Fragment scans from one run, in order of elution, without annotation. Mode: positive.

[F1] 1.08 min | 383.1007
(383.1003,1.00), (365.2221,0.49), (200.1062,0.15), (73.9517,0.06), (118.8385,0.06)

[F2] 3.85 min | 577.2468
(413.1959,1.00), (477.1942,0.56), (328.1431,0.12), (386.1717,0.12), (577.2431,0.09)
(273.1006,0.09), (334.0480,0.06), (266.7093,0.05), (494.9572,0.05), (224.7541,0.05)

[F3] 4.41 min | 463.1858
(231.0652,1.00), (273.0757,0.82), (419.1577,0.74), (191.1177,0.21), (245.0801,0.15)
(382.3978,0.03), (295.1219,0.03), (91.0542,0.03), (55.9092,0.02)

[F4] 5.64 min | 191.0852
(191.0856,1.00), (148.0758,0.46), (104.1178,0.06), (59.9911,0.05)

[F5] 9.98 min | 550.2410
(550.2405,1.00), (508.1928,0.43), (464.2035,0.13), (62.5945,0.04), (57.4083,0.04)

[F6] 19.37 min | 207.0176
(115.9640,1.00), (133.9745,0.39), (184.0014,0.13), (165.9908,0.09), (116.9717,0.07)
(156.9907,0.06), (84.9598,0.03), (165.1135,0.03)

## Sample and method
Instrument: Q Exactive
Preparation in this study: Natural product library mixture, with and without UV exposure, analysed by LC-MS on a Q Exactive.
Study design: A mixture of natural products from an NIH library was exposed to UV light and compared with the unexposed mixture. Acetonitrile solvent blanks were run alongside. The aim is to track photochemical transformation of the compounds.
Sample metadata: material: natural products mixture; treatment: UV light exposure
Data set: NIH Natural products mixture exposed to UV light
Tags: Natural Products
